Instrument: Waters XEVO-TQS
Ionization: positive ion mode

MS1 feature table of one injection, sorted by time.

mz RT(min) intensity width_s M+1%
551.984 5.25 1.8e7 8 -
552.112 5.25 1.8e7 8 -
551.792 5.25 1.5e7 6 -
552.880 5.25 1.5e7 12 -
552.752 5.25 1.4e7 12 -
552.688 5.25 1.3e7 12 -
553.008 5.25 1.3e7 12 -
236.331 5.25 1.3e7 24 -
552.945 5.25 1.3e7 12 -
552.816 5.25 1.2e7 12 -
553.329 5.25 1.0e7 12 -
553.072 5.25 9.6e6 12 -
236.459 5.25 8.9e6 24 -
551.728 5.25 8.6e6 10 -
553.521 5.25 8.4e6 12 -
553.457 5.25 8.3e6 12 -
553.393 5.25 7.8e6 12 -
553.265 5.25 7.6e6 12 -
236.523 5.25 5.9e6 16 -
193.812 5.25 5.4e6 37 -
236.587 5.25 4.4e6 33 -
236.651 5.25 4.1e6 35 -
148.923 5.25 4.1e6 45 -
236.716 5.25 3.0e6 16 -
179.020 5.25 3.0e6 41 -
198.935 5.25 2.6e6 8 -
181.582 5.25 2.4e6 14 -
597.247 5.29 2.1e7 12 -
597.119 5.29 2.0e7 12 -
597.311 5.29 1.8e7 12 -
597.375 5.29 1.7e7 12 -
597.503 5.29 1.4e7 12 -
597.695 5.29 1.1e7 12 -
194.197 5.29 5.8e6 82 -
73.739 5.29 4.9e6 33 -
128.686 5.29 2.8e6 14 -
294.729 5.32 4.5e6 37 -
295.305 5.32 4.0e6 43 -
295.241 5.32 3.8e6 65 -
100.445 5.32 3.7e6 102 -
69.000 5.32 3.5e6 126 -
193.684 5.32 3.2e6 22 -
294.664 5.32 3.1e6 18 -
284.548 5.32 3.1e6 18 -
238.957 5.32 2.7e6 67 -
685.147 5.35 2.3e7 6 -
144.376 5.35 4.6e6 45 -
233.962 5.35 4.0e6 33 -
178.380 5.39 9.2e6 80 -
227.303 5.39 7.6e6 71 -
194.005 5.39 5.0e6 63 -
194.069 5.39 4.9e6 65 -
128.942 5.39 4.8e6 43 -
216.993 5.42 3.8e6 75 -
234.282 5.42 3.5e6 18 -
177.739 5.46 7.1e6 106 -
295.113 5.46 6.3e6 35 -
170.759 5.46 5.9e6 77 -
295.049 5.46 5.7e6 47 -
87.892 5.46 5.3e6 84 -
88.213 5.46 4.9e6 110 -
217.249 5.46 3.8e6 77 -
194.709 5.46 3.0e6 20 -
158.208 5.49 9.2e6 12 -
157.888 5.49 9.1e6 12 -
158.080 5.49 9.1e6 12 -
158.272 5.49 8.1e6 20 -
157.952 5.49 7.5e6 16 -
158.336 5.49 5.2e6 14 -
193.941 5.49 4.9e6 73 -
295.177 5.49 4.2e6 65 -
195.221 5.49 3.7e6 29 -
129.199 5.49 3.3e6 20 -
293.320 5.52 1.3e7 22 -
292.744 5.52 1.2e7 14 -
293.256 5.52 1.1e7 31 -
293.384 5.52 1.1e7 14 -
280.001 5.52 1.0e7 126 -
293.448 5.52 9.9e6 29 -
149.051 5.52 9.7e6 12 -
149.179 5.52 9.3e6 14 -
148.730 5.52 9.2e6 16 -
148.666 5.52 9.1e6 12 -
148.859 5.52 9.1e6 14 -
149.115 5.52 9.0e6 14 -
292.680 5.52 8.3e6 24 -
293.576 5.52 8.2e6 8 -
178.252 5.52 8.1e6 114 -
149.307 5.52 7.2e6 16 -
292.615 5.52 5.8e6 35 -
280.514 5.52 4.8e6 100 -
294.921 5.52 4.8e6 29 -
193.748 5.52 4.2e6 53 -
216.801 5.52 3.9e6 51 -
226.662 5.52 3.6e6 35 -
161.154 5.52 3.5e6 14 -
294.280 5.52 3.5e6 12 -
293.128 5.56 1.3e7 16 -
292.872 5.56 1.3e7 18 -
293.192 5.56 1.3e7 20 -
